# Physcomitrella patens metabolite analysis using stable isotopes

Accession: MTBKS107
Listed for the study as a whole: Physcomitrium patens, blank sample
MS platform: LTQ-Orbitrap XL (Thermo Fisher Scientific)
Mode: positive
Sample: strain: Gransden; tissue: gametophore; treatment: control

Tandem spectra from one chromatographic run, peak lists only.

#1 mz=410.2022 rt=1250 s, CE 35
strong (>30%): 374.963 392.708
medium (5-30%): 248.841 356.939 374.292
weak (<5%): 338.976 391.403

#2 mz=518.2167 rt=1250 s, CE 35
strong (>30%): 389.104
medium (5-30%): 162.021 179.148 286.162 308.115

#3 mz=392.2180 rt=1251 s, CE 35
strong (>30%): 146.087 174.178 364.291
medium (5-30%): 114.087 149.074 150.025 163.166 167.024 184.164 191.149 192.140 202.178 209.086 212.119 220.075 237.141 278.853 287.171 346.330 374.224
weak (<5%): 120.108 305.314

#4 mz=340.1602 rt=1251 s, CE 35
strong (>30%): 304.833
medium (5-30%): 230.938 248.846 280.187 287.063
weak (<5%): 322.136

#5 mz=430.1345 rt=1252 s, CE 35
strong (>30%): 394.924 412.828
medium (5-30%): 377.164 412.201

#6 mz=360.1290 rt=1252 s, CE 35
strong (>30%): 248.858 265.953
medium (5-30%): 144.956 231.082

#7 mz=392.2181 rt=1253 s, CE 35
strong (>30%): 146.177 149.114 174.107
medium (5-30%): 114.122 120.045 148.129 150.155 163.092 167.087 191.141 192.116 202.121 212.116 219.946 229.203 237.105 278.981 305.201 346.250 364.333 374.166
weak (<5%): 287.073

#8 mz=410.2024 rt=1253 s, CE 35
strong (>30%): 375.017 392.762
medium (5-30%): 249.118 356.931 374.332 391.866

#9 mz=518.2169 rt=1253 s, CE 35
strong (>30%): 389.104
medium (5-30%): 162.046 179.059 286.042 308.112

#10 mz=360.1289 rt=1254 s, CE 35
strong (>30%): 248.911 266.048
medium (5-30%): 144.924 230.951

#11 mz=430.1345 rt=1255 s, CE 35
strong (>30%): 395.048 412.703
medium (5-30%): 376.986 394.424 411.984
weak (<5%): 411.346

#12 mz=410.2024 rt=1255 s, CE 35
strong (>30%): 374.846 392.777
medium (5-30%): 248.992 338.901 357.086

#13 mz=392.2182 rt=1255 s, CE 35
strong (>30%): 146.101 149.097 174.076
medium (5-30%): 120.149 148.151 163.114 167.183 191.062 192.160 202.153 212.101 220.045 237.159 278.856 287.223 346.216 364.273 374.213
weak (<5%): 209.124 280.110 305.233 333.237

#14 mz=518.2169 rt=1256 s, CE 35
strong (>30%): 389.172
medium (5-30%): 162.138 179.048 308.091
weak (<5%): 443.252 500.175

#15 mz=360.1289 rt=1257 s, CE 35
strong (>30%): 248.899 266.038
medium (5-30%): 145.140 231.038

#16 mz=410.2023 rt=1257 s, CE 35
strong (>30%): 374.796 392.754
medium (5-30%): 338.998 357.008 391.972
weak (<5%): 249.207 264.938

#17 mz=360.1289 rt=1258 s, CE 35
strong (>30%): 249.104 250.112 265.993 267.076
medium (5-30%): 144.965 146.010 230.986 232.055 343.087
weak (<5%): 127.152 128.114 301.211

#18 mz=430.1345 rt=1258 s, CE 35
strong (>30%): 395.098 412.153 412.821
medium (5-30%): 377.050 394.437
weak (<5%): 164.193

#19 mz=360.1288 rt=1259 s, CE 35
strong (>30%): 248.980 265.988
medium (5-30%): 144.997 230.968 248.304
weak (<5%): 127.060

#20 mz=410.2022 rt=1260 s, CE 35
strong (>30%): 356.799 374.957
medium (5-30%): 139.099 230.999 248.907 262.239 265.048 280.154 281.228 321.176 338.835 366.299 374.144 387.754 391.295 391.958 401.428
weak (<5%): 250.301 336.385 347.098 357.436

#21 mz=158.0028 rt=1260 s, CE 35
strong (>30%): 117.028
medium (5-30%): 107.033

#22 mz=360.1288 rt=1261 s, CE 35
strong (>30%): 248.981 250.009 267.085
medium (5-30%): 144.965 232.159 265.911 343.063
weak (<5%): 274.938 290.027

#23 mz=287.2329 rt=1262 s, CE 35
strong (>30%): 130.146 132.164 182.167 200.100 241.221
medium (5-30%): 126.152 183.147 201.224 228.199 242.229 269.183

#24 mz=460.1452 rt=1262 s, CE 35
strong (>30%): 424.962
medium (5-30%): 177.082 195.061 388.918 407.082 424.322 441.773 442.708
weak (<5%): 423.499

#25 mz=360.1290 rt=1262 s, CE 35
strong (>30%): 248.894 266.091
medium (5-30%): 144.954 230.923
weak (<5%): 126.996

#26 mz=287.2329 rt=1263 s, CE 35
strong (>30%): 130.095 132.081 182.152 200.087 241.263
medium (5-30%): 126.143 201.106 228.183 242.226
weak (<5%): 210.027 229.234

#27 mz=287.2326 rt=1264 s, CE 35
strong (>30%): 130.157 132.137 182.108 200.083
medium (5-30%): 183.237 201.214 228.104
weak (<5%): 229.185

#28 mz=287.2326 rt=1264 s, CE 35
strong (>30%): 130.070 132.147 182.132 200.079 241.264
medium (5-30%): 201.123 228.124 229.230 242.288

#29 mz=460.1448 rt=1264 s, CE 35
strong (>30%): 424.979
medium (5-30%): 177.163 195.155 388.903 407.027 424.257 442.710

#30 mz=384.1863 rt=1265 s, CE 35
strong (>30%): 310.751
medium (5-30%): 293.021

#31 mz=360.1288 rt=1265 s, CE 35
strong (>30%): 230.927 249.052 265.971
medium (5-30%): 127.079 144.923 300.231

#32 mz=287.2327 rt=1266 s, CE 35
strong (>30%): 130.133 132.167 182.177 200.067
medium (5-30%): 126.171 201.230 228.201
weak (<5%): 112.075

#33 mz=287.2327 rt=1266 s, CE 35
strong (>30%): 130.065 132.128 182.136 200.134 241.274
medium (5-30%): 133.121 183.188 201.227 228.136 229.166
weak (<5%): 97.087 210.080

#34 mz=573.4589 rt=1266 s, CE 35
strong (>30%): 287.248

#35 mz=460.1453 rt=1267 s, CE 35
strong (>30%): 177.079 425.024
medium (5-30%): 195.072 285.057 388.782 406.864 424.315

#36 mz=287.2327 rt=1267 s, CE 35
strong (>30%): 130.096 131.103 133.120 183.192 184.152 200.132 201.199 202.233 228.954 230.195 242.232 243.243
medium (5-30%): 126.153 127.130 211.755
weak (<5%): 113.141

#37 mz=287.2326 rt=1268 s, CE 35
strong (>30%): 130.134 182.156 200.085 228.174
medium (5-30%): 126.171 201.088
weak (<5%): 242.284

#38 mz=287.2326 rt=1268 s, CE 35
strong (>30%): 130.091 132.135 182.137 200.066 241.238
medium (5-30%): 112.121 126.167 131.144 133.141 183.216 201.171 228.091 229.132

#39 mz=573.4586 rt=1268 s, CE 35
strong (>30%): 287.203

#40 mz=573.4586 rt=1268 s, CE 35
strong (>30%): 287.234
medium (5-30%): 288.254

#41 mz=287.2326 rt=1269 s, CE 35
strong (>30%): 131.139 133.077 134.170 182.151 183.218 184.148 200.123 201.151 202.185 230.215
medium (5-30%): 130.082 212.015 229.215 242.238
weak (<5%): 114.019 128.118

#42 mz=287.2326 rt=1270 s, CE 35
strong (>30%): 132.171 182.200 200.035 241.258
medium (5-30%): 97.102 112.135 126.166 183.174 201.159 228.233 242.297

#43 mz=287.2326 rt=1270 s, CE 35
strong (>30%): 130.117 132.056 182.194 200.096
medium (5-30%): 183.205 201.185 228.152 229.200 241.247
weak (<5%): 112.144

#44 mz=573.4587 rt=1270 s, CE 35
strong (>30%): 287.294

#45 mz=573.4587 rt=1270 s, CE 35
strong (>30%): 287.272
medium (5-30%): 288.267

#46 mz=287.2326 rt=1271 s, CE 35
strong (>30%): 132.145 134.175 183.185 184.232 200.074 201.165 202.257 230.231
medium (5-30%): 127.089 211.996 229.151 271.309
weak (<5%): 98.111

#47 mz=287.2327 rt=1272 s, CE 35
strong (>30%): 86.099 130.090 200.111 241.244
medium (5-30%): 112.123 126.163 183.173 201.111 228.279 229.244 242.187

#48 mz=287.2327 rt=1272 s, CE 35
strong (>30%): 130.086 132.121 182.151 200.062 241.251
medium (5-30%): 112.143 126.114 183.224 201.210 228.157 229.237 242.218
weak (<5%): 210.041

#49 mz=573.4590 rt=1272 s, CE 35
strong (>30%): 287.247

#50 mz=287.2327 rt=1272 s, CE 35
strong (>30%): 130.097 132.085 133.151 182.213 183.191 184.160 201.171 202.179 230.209
medium (5-30%): 126.132 127.090 131.140 210.793 229.110 241.236 271.095
weak (<5%): 112.112

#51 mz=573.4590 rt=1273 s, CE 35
strong (>30%): 287.254 288.343

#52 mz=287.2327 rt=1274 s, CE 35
strong (>30%): 132.171 182.154 200.098 241.238
medium (5-30%): 133.090 183.201 201.064 228.189

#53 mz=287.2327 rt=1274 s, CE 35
strong (>30%): 130.131 132.086 182.166 200.100 228.134 241.255
medium (5-30%): 126.113 183.110 201.101
weak (<5%): 229.147

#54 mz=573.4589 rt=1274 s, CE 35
strong (>30%): 287.277

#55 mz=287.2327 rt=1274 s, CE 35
strong (>30%): 131.132 132.145 133.166 134.099 183.104 184.129 200.075 201.151 202.207 230.243
medium (5-30%): 97.127 112.121 126.138 130.100 171.206 229.209 242.269 271.223
weak (<5%): 228.152 247.833

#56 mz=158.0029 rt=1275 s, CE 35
strong (>30%): 116.997
medium (5-30%): 107.017

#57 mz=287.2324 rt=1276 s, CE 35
strong (>30%): 86.106 132.150 182.150 200.076 241.204
medium (5-30%): 183.085 201.165 228.166 242.243
weak (<5%): 210.103

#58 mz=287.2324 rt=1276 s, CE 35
strong (>30%): 130.118 132.043 182.157 200.055 241.224
medium (5-30%): 126.115 201.143 228.165 242.222
weak (<5%): 210.042 229.254

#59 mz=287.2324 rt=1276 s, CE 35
strong (>30%): 132.159 133.168 134.180 182.203 183.159 184.185 201.146 202.172 229.202 230.213
medium (5-30%): 126.171 171.201 188.237 247.912 257.220 264.219 271.036

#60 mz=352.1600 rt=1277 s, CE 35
strong (>30%): 248.851
medium (5-30%): 105.091 231.057 284.094

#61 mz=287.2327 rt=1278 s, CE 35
strong (>30%): 130.164 132.158 182.156 200.120 241.258
medium (5-30%): 183.158 201.116 228.261 242.289 269.333
weak (<5%): 210.210

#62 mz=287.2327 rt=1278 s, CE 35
strong (>30%): 86.120 132.120 182.127 200.070 241.230 242.253
medium (5-30%): 131.152 183.223 201.192 228.172 229.137

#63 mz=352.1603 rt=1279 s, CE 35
strong (>30%): 248.980
medium (5-30%): 105.052 195.108 231.079 284.018 299.233 316.703 334.129
